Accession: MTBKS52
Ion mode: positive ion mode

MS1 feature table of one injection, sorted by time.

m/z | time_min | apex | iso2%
662.662 | 15.20 | 1.5e1 | -
594.597 | 15.21 | 2.6e1 | -
590.576 | 15.21 | 2.3e1 | -
543.206 | 15.21 | 1.9e1 | -
478.444 | 15.21 | 1.0e1 | -
402.839 | 15.21 | 1.0e1 | -
552.563 | 15.22 | 3.2e1 | -
578.566 | 15.22 | 3.2e1 | -
338.351 | 15.22 | 2.9e1 | -
624.640 | 15.22 | 2.4e1 | -
639.146 | 15.22 | 1.2e1 | -
105.961 | 15.22 | 9.1e0 | -
510.508 | 15.23 | 4.1e1 | -
592.589 | 15.23 | 2.9e1 | -
138.984 | 15.24 | 3.4e1 | -
580.593 | 15.24 | 3.2e1 | -
467.292 | 15.24 | 2.8e1 | -
602.565 | 15.24 | 1.5e1 | -
577.572 | 15.24 | 1.2e1 | -
186.988 | 15.25 | 5.1e1 | -
650.668 | 15.25 | 2.4e1 | -
308.302 | 15.25 | 2.3e1 | -
565.562 | 15.25 | 2.2e1 | -
649.650 | 15.25 | 1.9e1 | -
619.594 | 15.25 | 1.6e1 | -
550.536 | 15.25 | 4.3e1 | -
589.260 | 15.25 | 2.3e1 | -
207.025 | 15.25 | 9.1e0 | -
101.013 | 15.26 | 3.3e1 | -
482.479 | 15.26 | 3.3e1 | -
610.625 | 15.26 | 3.0e1 | -
616.579 | 15.26 | 2.5e1 | -
542.572 | 15.26 | 1.6e1 | -
663.660 | 15.26 | 1.5e1 | -
142.992 | 15.27 | 3.2e1 | -
624.657 | 15.27 | 2.3e1 | -
633.627 | 15.27 | 1.7e1 | -
125.972 | 15.27 | 1.2e1 | -
548.531 | 15.28 | 3.4e1 | -
540.558 | 15.28 | 3.2e1 | -
597.615 | 15.28 | 2.0e1 | -
563.541 | 15.28 | 2.0e1 | -
675.674 | 15.28 | 1.6e1 | -
637.660 | 15.28 | 1.4e1 | -
670.645 | 15.28 | 1.2e1 | -
245.887 | 15.29 | 4.8e1 | -
595.292 | 15.29 | 4.6e1 | -
580.586 | 15.29 | 3.3e1 | -
337.287 | 15.29 | 1.8e1 | -
535.514 | 15.29 | 1.5e1 | -
101.512 | 15.30 | 4.2e1 | -
648.660 | 15.30 | 2.5e1 | -
591.585 | 15.30 | 2.4e1 | -
551.554 | 15.30 | 2.2e1 | -
646.624 | 15.30 | 2.1e1 | -
577.550 | 15.30 | 1.8e1 | -
605.581 | 15.30 | 1.3e1 | -
513.532 | 15.30 | 1.1e1 | -
244.894 | 15.31 | 1.7e1 | -
492.457 | 15.31 | 1.5e1 | -
100.016 | 15.31 | 5.4e1 | -
592.595 | 15.31 | 4.2e1 | -
508.492 | 15.31 | 2.9e1 | -
588.553 | 15.31 | 2.8e1 | -
506.474 | 15.31 | 2.5e1 | -
114.018 | 15.31 | 2.2e1 | -
167.990 | 15.31 | 1.5e1 | -
100.968 | 15.31 | 1.4e1 | -
137.965 | 15.31 | 9.3e0 | -
165.997 | 15.32 | 3.8e1 | -
142.997 | 15.32 | 3.3e1 | -
512.524 | 15.32 | 3.0e1 | -
565.566 | 15.32 | 2.0e1 | -
468.471 | 15.32 | 1.9e1 | -
105.958 | 15.32 | 9.0e0 | -
594.602 | 15.33 | 2.9e1 | -
678.677 | 15.33 | 2.7e1 | -
145.961 | 15.34 | 5.3e1 | -
550.543 | 15.34 | 4.7e1 | -
606.614 | 15.34 | 3.7e1 | -
579.575 | 15.34 | 3.1e1 | -
649.658 | 15.34 | 2.1e1 | -
564.560 | 15.35 | 3.9e1 | -
561.522 | 15.35 | 1.7e1 | -
510.508 | 15.36 | 4.4e1 | -
538.535 | 15.36 | 4.3e1 | -
568.591 | 15.36 | 3.3e1 | -
608.613 | 15.36 | 3.2e1 | -
610.635 | 15.36 | 2.8e1 | -
590.574 | 15.36 | 2.7e1 | -
495.478 | 15.36 | 1.1e1 | -
144.991 | 15.36 | 5.8e1 | -
537.532 | 15.36 | 1.9e1 | -
580.594 | 15.37 | 3.5e1 | -
578.566 | 15.37 | 3.3e1 | -
623.643 | 15.37 | 1.9e1 | -
524.523 | 15.38 | 4.3e1 | -
604.579 | 15.38 | 3.1e1 | -
511.512 | 15.38 | 2.0e1 | -
521.489 | 15.38 | 1.8e1 | -
508.281 | 15.38 | 1.8e1 | -
644.611 | 15.38 | 1.7e1 | -
547.517 | 15.38 | 1.5e1 | -
124.969 | 15.38 | 1.5e1 | -
138.985 | 15.39 | 3.5e1 | -
578.584 | 15.39 | 3.2e1 | -
494.479 | 15.39 | 2.6e1 | -
586.551 | 15.39 | 2.3e1 | -
635.634 | 15.39 | 1.5e1 | -
156.993 | 15.39 | 1.5e1 | -
570.472 | 15.39 | 1.4e1 | -
109.521 | 15.39 | 1.0e1 | -
636.646 | 15.40 | 3.1e1 | -
484.499 | 15.40 | 2.1e1 | -
607.602 | 15.40 | 1.9e1 | -
573.532 | 15.40 | 1.5e1 | -
568.583 | 15.41 | 3.4e1 | -
648.648 | 15.41 | 3.0e1 | -
582.605 | 15.41 | 3.0e1 | -
664.675 | 15.41 | 2.6e1 | -
551.551 | 15.41 | 2.5e1 | -
117.968 | 15.41 | 2.0e1 | -
509.496 | 15.41 | 1.5e1 | -
485.493 | 15.41 | 9.1e0 | -
313.289 | 15.42 | 5.9e1 | -
510.500 | 15.42 | 4.3e1 | -
594.611 | 15.42 | 3.6e1 | -
101.512 | 15.42 | 3.0e1 | -
556.582 | 15.42 | 2.2e1 | -
633.628 | 15.42 | 1.6e1 | -
714.715 | 15.42 | 1.4e1 | -
101.969 | 15.42 | 1.3e1 | -
102.084 | 15.42 | 1.1e1 | -
657.621 | 15.42 | 1.0e1 | -
538.546 | 15.42 | 4.5e1 | -
101.510 | 15.42 | 3.7e1 | -
522.504 | 15.42 | 3.7e1 | -
146.988 | 15.42 | 2.6e1 | -
616.603 | 15.42 | 2.4e1 | -
535.504 | 15.42 | 2.0e1 | -
539.220 | 15.42 | 1.0e1 | -
507.279 | 15.43 | 5.1e1 | -
566.576 | 15.43 | 4.1e1 | -
525.529 | 15.43 | 2.0e1 | -
658.631 | 15.43 | 1.9e1 | -
928.256 | 15.43 | 9.1e0 | -
144.988 | 15.44 | 5.0e1 | -
564.557 | 15.44 | 4.3e1 | -
103.962 | 15.44 | 2.2e1 | -
302.906 | 15.44 | 1.3e1 | -
245.888 | 15.45 | 4.5e1 | -
555.576 | 15.45 | 2.3e1 | -
518.500 | 15.45 | 1.5e1 | -
185.991 | 15.45 | 1.1e1 | -
704.726 | 15.45 | 1.1e1 | -
102.510 | 15.45 | 1.1e1 | -
576.555 | 15.46 | 5.1e1 | -
578.574 | 15.46 | 5.1e1 | -
526.543 | 15.46 | 3.8e1 | -
138.983 | 15.46 | 3.6e1 | -
618.610 | 15.46 | 3.5e1 | -
338.354 | 15.46 | 3.4e1 | -
630.603 | 15.46 | 2.4e1 | -
607.599 | 15.46 | 2.4e1 | -
528.540 | 15.46 | 2.0e1 | -
715.203 | 15.46 | 1.8e1 | -
170.103 | 15.46 | 8.1e0 | -
662.661 | 15.47 | 3.2e1 | -
632.626 | 15.47 | 2.9e1 | -
574.552 | 15.47 | 2.8e1 | -
498.499 | 15.47 | 2.6e1 | -
611.637 | 15.47 | 1.6e1 | -
536.527 | 15.47 | 4.8e1 | -
554.567 | 15.47 | 4.3e1 | -
610.649 | 15.47 | 2.9e1 | -
244.898 | 15.47 | 2.1e1 | -
702.693 | 15.47 | 1.5e1 | -
480.474 | 15.47 | 1.5e1 | -
228.199 | 15.47 | 1.1e1 | -
592.599 | 15.48 | 3.7e1 | -
568.594 | 15.48 | 3.5e1 | -
636.659 | 15.48 | 3.1e1 | -
567.576 | 15.48 | 2.9e1 | -
100.962 | 15.48 | 1.8e1 | -
645.612 | 15.48 | 1.6e1 | -
730.721 | 15.48 | 1.2e1 | -
705.696 | 15.48 | 1.1e1 | -
149.032 | 15.48 | 9.6e0 | -
609.621 | 15.49 | 2.4e1 | -
602.565 | 15.50 | 3.1e1 | -
142.996 | 15.50 | 2.9e1 | -
565.550 | 15.50 | 2.4e1 | -
102.134 | 15.50 | 2.3e1 | -
631.613 | 15.50 | 1.9e1 | -
117.964 | 15.50 | 1.6e1 | -
136.029 | 15.50 | 1.2e1 | -
580.586 | 15.51 | 4.2e1 | -
186.986 | 15.51 | 3.2e1 | -
688.672 | 15.51 | 2.0e1 | -
666.718 | 15.51 | 1.5e1 | -
516.462 | 15.51 | 1.1e1 | -
482.481 | 15.52 | 2.8e1 | -
537.531 | 15.52 | 2.4e1 | -
664.689 | 15.52 | 2.4e1 | -
154.980 | 15.52 | 1.0e1 | -
550.537 | 15.53 | 5.2e1 | -
562.544 | 15.53 | 4.6e1 | -
284.919 | 15.53 | 3.5e1 | -
554.578 | 15.53 | 5.1e1 | -
548.530 | 15.53 | 3.5e1 | -
480.462 | 15.53 | 2.0e1 | -
633.629 | 15.53 | 1.7e1 | -
520.500 | 15.54 | 2.4e1 | -
617.599 | 15.54 | 2.0e1 | -
514.546 | 15.54 | 1.7e1 | -
241.894 | 15.54 | 1.5e1 | -
510.512 | 15.55 | 4.9e1 | -
590.568 | 15.55 | 4.7e1 | -
512.518 | 15.55 | 3.0e1 | -
652.688 | 15.55 | 2.7e1 | -
677.683 | 15.55 | 1.6e1 | -
534.519 | 15.56 | 3.7e1 | -
596.612 | 15.56 | 3.4e1 | -
506.483 | 15.56 | 2.2e1 | -
583.592 | 15.56 | 1.0e1 | -
559.493 | 15.56 | 9.0e0 | -
182.970 | 15.57 | 5.8e1 | -
522.519 | 15.57 | 4.2e1 | -
658.631 | 15.57 | 2.6e1 | -
704.704 | 15.57 | 1.7e1 | -
496.324 | 15.57 | 1.6e1 | -
144.987 | 15.58 | 5.5e1 | -
536.525 | 15.58 | 5.0e1 | -
608.612 | 15.58 | 4.7e1 | -
594.600 | 15.58 | 4.2e1 | -
507.286 | 15.58 | 4.0e1 | -
650.657 | 15.58 | 3.4e1 | -
146.985 | 15.58 | 2.6e1 | -
565.559 | 15.58 | 2.5e1 | -
532.499 | 15.58 | 2.3e1 | -
555.570 | 15.58 | 1.6e1 | -
628.567 | 15.58 | 1.6e1 | -
695.727 | 15.58 | 1.1e1 | -
458.479 | 15.58 | 8.9e0 | -
648.650 | 15.58 | 4.5e1 | -
508.496 | 15.58 | 3.5e1 | -
600.552 | 15.58 | 2.6e1 | -
494.486 | 15.58 | 2.2e1 | -
182.198 | 15.58 | 1.9e1 | -
547.510 | 15.58 | 1.7e1 | -
701.687 | 15.58 | 1.0e1 | -
574.539 | 15.59 | 3.5e1 | -
496.493 | 15.59 | 3.5e1 | -
623.636 | 15.59 | 2.2e1 | -
110.023 | 15.59 | 1.6e1 | -
716.217 | 15.59 | 8.1e0 | -
339.359 | 15.60 | 4.1e1 | -
102.130 | 15.60 | 1.9e1 | -
927.261 | 15.60 | 1.9e1 | -
521.513 | 15.60 | 1.7e1 | -
468.457 | 15.60 | 1.4e1 | -
524.527 | 15.61 | 5.1e1 | -
140.999 | 15.61 | 5.0e1 | -
580.595 | 15.61 | 4.7e1 | -
540.554 | 15.61 | 4.6e1 | -
553.558 | 15.61 | 3.5e1 | -
145.964 | 15.61 | 3.4e1 | -
652.662 | 15.61 | 2.4e1 | -
546.517 | 15.61 | 2.4e1 | -
700.691 | 15.61 | 1.3e1 | -
215.136 | 15.61 | 9.8e0 | -
532.490 | 15.62 | 2.1e1 | -
661.661 | 15.62 | 2.0e1 | -
597.627 | 15.62 | 1.8e1 | -
570.482 | 15.62 | 1.7e1 | -
576.565 | 15.63 | 5.2e1 | -
568.586 | 15.63 | 4.4e1 | -
574.550 | 15.63 | 3.6e1 | -
605.600 | 15.63 | 2.9e1 | -
684.659 | 15.63 | 1.5e1 | -
124.970 | 15.63 | 9.1e0 | -
593.593 | 15.64 | 2.7e1 | -
647.626 | 15.64 | 1.9e1 | -
672.628 | 15.64 | 1.8e1 | -
149.032 | 15.64 | 1.4e1 | -
682.604 | 15.64 | 1.2e1 | -
620.620 | 15.64 | 5.2e1 | -
678.695 | 15.64 | 3.4e1 | -
614.574 | 15.64 | 3.2e1 | -
512.536 | 15.64 | 2.9e1 | -
553.580 | 15.64 | 2.1e1 | -
670.648 | 15.64 | 1.4e1 | -
117.964 | 15.64 | 1.1e1 | -
141.990 | 15.65 | 5.8e1 | -
526.543 | 15.65 | 3.8e1 | -
165.994 | 15.65 | 2.4e1 | -
718.728 | 15.65 | 1.6e1 | -
157.090 | 15.65 | 1.0e1 | -
579.570 | 15.66 | 3.0e1 | -
567.583 | 15.66 | 2.8e1 | -
692.726 | 15.66 | 2.1e1 | -
528.562 | 15.66 | 1.6e1 | -
585.527 | 15.66 | 1.2e1 | -
301.151 | 15.66 | 8.4e0 | -
562.542 | 15.67 | 4.6e1 | -
634.633 | 15.67 | 4.3e1 | -
313.285 | 15.67 | 2.4e1 | -
102.132 | 15.67 | 2.2e1 | -
486.520 | 15.67 | 1.2e1 | -
499.515 | 15.67 | 1.2e1 | -
229.143 | 15.67 | 9.9e0 | -
304.903 | 15.67 | 9.1e0 | -
540.561 | 15.68 | 4.6e1 | -
674.663 | 15.68 | 2.8e1 | -
623.648 | 15.68 | 2.2e1 | -
224.993 | 15.68 | 1.0e1 | -
662.668 | 15.69 | 3.6e1 | -
605.583 | 15.69 | 3.4e1 | -
145.961 | 15.69 | 3.0e1 | -
575.540 | 15.69 | 2.5e1 | -
694.703 | 15.69 | 1.8e1 | -
667.705 | 15.69 | 1.3e1 | -
105.963 | 15.69 | 1.0e1 | -
701.678 | 15.69 | 8.4e0 | -
576.553 | 15.69 | 5.3e1 | -
550.546 | 15.69 | 5.2e1 | -
650.670 | 15.69 | 4.8e1 | -
594.598 | 15.69 | 4.7e1 | -
588.566 | 15.69 | 4.3e1 | -
560.528 | 15.69 | 3.4e1 | -
186.991 | 15.69 | 2.8e1 | -
563.550 | 15.69 | 2.5e1 | -
223.996 | 15.70 | 4.1e1 | -
548.529 | 15.70 | 4.0e1 | -
589.563 | 15.70 | 2.9e1 | -
525.530 | 15.70 | 2.9e1 | -
572.526 | 15.70 | 2.5e1 | -
245.885 | 15.70 | 1.9e1 | -
763.444 | 15.71 | 5.3e1 | -
624.652 | 15.71 | 4.4e1 | -
658.630 | 15.71 | 3.1e1 | -
110.021 | 15.71 | 2.0e1 | -
691.714 | 15.71 | 1.5e1 | -
730.718 | 15.71 | 1.2e1 | -
604.585 | 15.72 | 5.2e1 | -
554.575 | 15.72 | 5.0e1 | -
632.632 | 15.72 | 4.4e1 | -
678.710 | 15.72 | 2.1e1 | -
645.608 | 15.72 | 1.9e1 | -
633.645 | 15.72 | 1.9e1 | -
595.606 | 15.73 | 3.5e1 | -
553.566 | 15.73 | 3.1e1 | -
759.499 | 15.73 | 2.5e1 | -
843.520 | 15.73 | 2.1e1 | -
561.527 | 15.73 | 1.8e1 | -
518.484 | 15.73 | 1.7e1 | -
842.539 | 15.74 | 4.0e1 | -
600.560 | 15.74 | 2.8e1 | -
642.598 | 15.74 | 2.7e1 | -
508.500 | 15.74 | 2.7e1 | -
665.673 | 15.74 | 2.0e1 | -
511.521 | 15.74 | 1.9e1 | -
140.964 | 15.74 | 1.2e1 | -
494.820 | 15.74 | 1.2e1 | -
551.538 | 15.75 | 3.7e1 | -
660.657 | 15.75 | 3.6e1 | -
715.213 | 15.75 | 2.2e1 | -
570.475 | 15.75 | 1.4e1 | -
478.449 | 15.75 | 1.4e1 | -
928.276 | 15.75 | 1.1e1 | -
636.655 | 15.75 | 4.1e1 | -
605.593 | 15.75 | 3.3e1 | -
658.650 | 15.75 | 2.3e1 | -
702.697 | 15.75 | 2.1e1 | -
927.258 | 15.75 | 1.6e1 | -
519.481 | 15.75 | 1.1e1 | -
113.018 | 15.76 | 3.9e1 | -
638.658 | 15.76 | 3.6e1 | -
615.576 | 15.76 | 2.0e1 | -
114.020 | 15.76 | 1.3e1 | -
136.026 | 15.76 | 1.2e1 | -
156.996 | 15.76 | 1.0e1 | -
630.603 | 15.77 | 3.2e1 | -
577.550 | 15.77 | 3.2e1 | -
701.700 | 15.77 | 1.4e1 | -
606.601 | 15.78 | 5.1e1 | -
632.620 | 15.78 | 3.9e1 | -
574.546 | 15.78 | 3.6e1 | -
284.925 | 15.78 | 3.4e1 | -
560.531 | 15.78 | 3.1e1 | -
553.558 | 15.78 | 3.0e1 | -
549.524 | 15.78 | 2.9e1 | -
628.584 | 15.78 | 2.7e1 | -
623.639 | 15.78 | 2.6e1 | -
494.478 | 15.78 | 2.6e1 | -
182.198 | 15.78 | 2.0e1 | -
523.528 | 15.78 | 1.9e1 | -
669.591 | 15.78 | 1.3e1 | -
639.174 | 15.78 | 1.1e1 | -
354.206 | 15.79 | 5.6e1 | -
